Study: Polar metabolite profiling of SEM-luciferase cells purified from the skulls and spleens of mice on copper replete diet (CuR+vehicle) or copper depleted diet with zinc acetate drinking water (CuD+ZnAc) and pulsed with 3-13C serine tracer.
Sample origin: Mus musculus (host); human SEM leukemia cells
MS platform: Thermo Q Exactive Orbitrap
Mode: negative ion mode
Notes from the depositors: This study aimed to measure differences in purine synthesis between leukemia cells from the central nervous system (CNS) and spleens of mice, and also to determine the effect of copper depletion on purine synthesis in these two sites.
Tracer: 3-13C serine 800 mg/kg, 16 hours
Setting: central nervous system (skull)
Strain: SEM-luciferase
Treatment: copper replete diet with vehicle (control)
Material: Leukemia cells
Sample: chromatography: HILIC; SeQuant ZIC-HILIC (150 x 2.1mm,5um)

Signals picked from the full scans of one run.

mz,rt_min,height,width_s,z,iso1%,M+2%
249.062,12.32,1.8e5,8,-,-,-
241.036,12.32,1.2e5,19,-,-,-
87.045,12.32,1.1e5,27,-,-,-
383.048,12.34,4.8e5,30,-,-,-
191.011,12.34,3.6e5,12,-,-,-
146.025,12.34,1.6e5,19,-,-,-
261.062,12.34,1.5e5,8,-,-,-
346.057,12.34,1.4e5,34,-,-,-
208.986,12.34,1.1e5,27,-,-,-
151.041,12.34,9.8e4,15,-,-,-
293.998,12.36,2.2e5,19,-,-,-
327.182,12.36,2.0e5,51,-,-,-
222.041,12.36,1.3e5,8,-,-,-
135.971,12.36,1.3e5,21,-,-,-
366.971,12.36,1.0e5,26,-,-,-
191.012,12.38,3.5e5,19,-,-,-
516.967,12.38,2.1e5,23,-,-,-
194.047,12.38,1.3e5,9,-,-,-
127.052,12.38,1.2e5,6,-,-,-
117.020,12.40,1.7e6,48,-,-,-
125.900,12.40,1.8e5,12,-,-,-
182.046,12.40,1.0e5,9,-,-,-
127.004,12.42,2.0e6,8,-,-,-
426.939,12.42,5.2e5,51,-,-,-
210.541,12.42,2.2e5,13,-,-,-
276.988,12.42,1.7e5,85,-,-,-
249.026,12.42,1.5e5,49,-,-,-
155.035,12.42,1.2e5,14,-,-,-
118.952,12.42,1.0e5,9,-,-,-
422.089,12.44,1.1e6,12,1,18,-
129.092,12.44,1.2e5,67,-,-,-
226.997,12.44,1.1e5,18,-,-,-
241.218,12.44,1.1e5,9,-,-,-
122.968,12.46,1.6e5,25,-,-,-
393.051,12.46,1.3e5,18,-,-,-
205.036,12.46,1.3e5,12,-,-,-
185.046,12.46,1.2e5,14,-,-,-
266.090,12.46,1.2e5,20,-,-,-
247.047,12.46,1.1e5,9,-,-,-
168.031,12.48,1.5e5,22,-,-,-
261.026,12.50,4.0e5,28,-,-,-
199.025,12.50,1.4e5,92,-,-,-
120.973,12.50,1.1e5,11,-,-,-
200.009,12.52,1.8e5,61,-,-,-
360.972,12.52,1.2e5,13,-,-,-
341.074,12.53,3.2e5,15,-,-,-
125.025,12.55,2.0e6,30,1,8,-
97.030,12.55,2.4e5,22,-,-,-
299.881,12.55,1.5e5,26,-,-,-
254.016,12.55,1.3e5,15,-,-,-
169.015,12.57,6.5e5,22,-,-,-
392.049,12.57,4.6e5,23,-,-,-
293.016,12.57,2.9e5,29,-,-,-
189.125,12.57,2.9e5,20,-,-,-
125.901,12.57,2.4e5,9,-,-,-
115.999,12.57,1.6e5,25,-,-,-
194.047,12.57,1.5e5,61,-,-,-
138.965,12.57,1.5e5,15,-,-,-
435.080,12.57,1.3e5,9,-,-,-
118.023,12.57,1.3e5,8,-,-,-
219.987,12.57,1.1e5,8,-,-,-
415.028,12.57,1.0e5,16,-,-,-
158.994,12.59,1.8e5,16,-,-,-
116.979,12.59,1.3e5,9,-,-,-
238.977,12.59,1.0e5,14,-,-,-
172.026,12.61,3.0e6,29,1,8,-
127.004,12.61,2.1e6,13,-,-,-
80.965,12.61,1.8e6,22,-,-,-
142.028,12.61,1.9e5,29,-,-,-
117.020,12.63,1.7e6,27,-,-,-
312.037,12.63,6.8e5,18,-,-,-
356.027,12.63,2.3e5,20,-,-,-
154.004,12.63,2.1e5,19,-,-,-
153.991,12.63,1.7e5,48,-,-,-
143.072,12.63,1.5e5,36,-,-,-
206.164,12.63,1.3e5,13,-,-,-
130.015,12.63,1.0e5,14,-,-,-
134.994,12.65,1.6e5,26,-,-,-
387.059,12.65,1.4e5,20,-,-,-
146.994,12.65,1.1e5,21,-,-,-
131.083,12.67,5.4e5,21,-,-,-
428.059,12.67,1.6e5,19,-,-,-
141.997,12.67,1.3e5,12,-,-,-
490.876,12.67,1.3e5,26,-,-,-
96.985,12.67,1.3e5,25,-,-,-
645.017,12.67,1.1e5,8,-,-,-
154.960,12.67,1.1e5,12,-,-,-
118.009,12.67,1.1e5,18,-,-,-
247.047,12.67,1.0e5,42,-,-,-
150.002,12.67,9.8e4,18,-,-,-
139.976,12.69,1.1e5,74,-,-,-
155.035,12.69,1.0e5,28,-,-,-
315.996,12.71,7.5e5,16,-,-,-
254.992,12.71,4.6e5,13,-,-,-
321.048,12.71,4.2e5,18,-,-,-
197.997,12.71,3.5e5,29,-,-,-
231.955,12.71,3.4e5,25,-,-,-
323.063,12.71,3.4e5,15,-,-,-
386.035,12.71,1.9e5,18,-,-,-
229.013,12.71,1.4e5,46,-,-,-
126.056,12.71,1.3e5,29,-,-,-
229.000,12.71,1.3e5,12,-,-,-
81.046,12.71,1.0e5,14,-,-,-
241.218,12.71,1.0e5,14,-,-,-
170.119,12.71,1.0e5,36,-,-,-
123.999,12.73,3.2e6,12,-,-,-
229.959,12.73,3.1e6,28,-,-,-
337.043,12.73,2.9e6,14,1,11,4
543.951,12.73,2.2e6,16,1,30,17
388.946,12.73,1.1e6,29,1,9,-
427.055,12.73,1.1e6,23,-,-,-
361.043,12.73,5.3e5,18,-,-,-
185.969,12.73,4.4e5,35,-,-,-
426.059,12.73,2.8e5,20,-,-,-
125.900,12.73,2.0e5,11,-,-,-
139.023,12.73,1.3e5,66,-,-,-
433.064,12.73,1.2e5,25,-,-,-
171.988,12.73,1.2e5,23,-,-,-
565.935,12.73,1.2e5,7,-,-,-
467.050,12.73,1.0e5,14,-,-,-
261.062,12.73,9.9e4,22,-,-,-
271.473,12.75,1.6e6,15,2,25,-
78.959,12.75,9.0e5,15,-,-,-
85.005,12.75,4.8e5,11,-,-,-
451.075,12.75,3.5e5,30,-,-,-
512.957,12.75,2.9e5,12,-,-,-
515.090,12.75,2.6e5,20,-,-,-
272.472,12.75,2.0e5,16,-,-,-
353.038,12.75,1.8e5,14,-,-,-
176.936,12.75,1.8e5,39,-,-,-
463.988,12.75,1.7e5,14,-,-,-
601.011,12.75,1.4e5,12,-,-,-
291.027,12.75,1.2e5,19,-,-,-
381.033,12.75,1.2e5,9,-,-,-
151.052,12.75,9.6e4,22,-,-,-
442.019,12.77,3.1e6,15,1,15,4
409.045,12.77,8.5e5,22,-,-,-
248.024,12.77,6.1e5,15,-,-,-
543.970,12.77,5.1e5,7,-,-,-
197.980,12.77,3.2e5,54,-,-,-
138.969,12.77,2.6e5,25,-,-,-
559.942,12.77,1.7e5,13,-,-,-
641.937,12.77,1.6e5,16,-,-,-
289.011,12.77,1.3e5,13,-,-,-
146.025,12.77,9.9e4,12,-,-,-
579.030,12.79,2.1e6,14,1,18,6
204.034,12.79,4.3e5,14,-,-,-
532.969,12.79,1.8e5,12,-,-,-
170.046,12.79,1.3e5,60,-,-,-
449.059,12.79,1.0e5,26,-,-,-
151.041,12.79,1.0e5,33,-,-,-
362.052,12.81,9.0e5,16,1,20,-
112.988,12.81,7.7e5,37,-,-,-
220.505,12.81,2.7e5,12,-,-,-
230.963,12.81,2.4e5,22,-,-,-
408.048,12.81,2.2e5,18,-,-,-
125.900,12.83,2.1e5,6,-,-,-
193.062,12.83,9.9e4,64,-,-,-
88.988,12.85,1.8e6,23,-,-,-
410.048,12.85,1.3e5,13,-,-,-
405.069,12.85,1.2e5,29,-,-,-
138.971,12.85,1.1e5,32,-,-,-
118.023,12.85,9.9e4,12,-,-,-
349.043,12.87,5.3e5,25,-,-,-
235.047,12.87,1.7e5,36,-,-,-
244.047,12.87,1.4e5,13,-,-,-
229.036,12.87,1.3e5,68,-,-,-
285.026,12.88,2.9e5,19,-,-,-
185.010,12.88,2.2e5,28,-,-,-
533.080,12.88,2.2e5,30,-,-,-
208.977,12.88,1.3e5,11,-,-,-
91.030,12.88,1.3e5,59,-,-,-
167.035,12.88,1.1e5,42,-,-,-
309.047,12.88,1.1e5,21,-,-,-
139.052,12.88,1.1e5,26,-,-,-
303.037,12.90,5.7e5,22,-,-,-
231.052,12.90,2.4e5,21,-,-,-
175.018,12.90,1.9e5,23,-,-,-
180.060,12.90,1.4e5,49,-,-,-
247.036,12.90,1.3e5,18,-,-,-
241.036,12.90,1.1e5,42,-,-,-
245.031,12.92,2.2e6,15,-,-,-
231.015,12.92,3.3e5,21,-,-,-
305.064,12.92,2.9e5,18,-,-,-
166.999,12.92,1.6e5,21,-,-,-
369.009,12.92,1.3e5,13,-,-,-
198.017,12.92,1.0e5,13,-,-,-
101.025,12.94,3.7e6,16,-,-,-
117.020,12.94,1.7e6,44,-,-,-
191.029,12.94,1.4e5,12,-,-,-
281.016,12.94,1.4e5,51,-,-,-
105.020,12.96,1.5e6,248,-,-,-
187.966,12.96,5.5e5,15,-,-,-
187.025,12.96,2.8e5,68,-,-,-
125.900,12.96,2.0e5,19,-,-,-
313.999,12.96,1.2e5,8,-,-,-
421.064,12.96,1.1e5,19,-,-,-
213.041,12.96,9.7e4,15,-,-,-
143.976,12.98,2.3e5,16,-,-,-
108.022,12.98,1.0e5,41,-,-,-
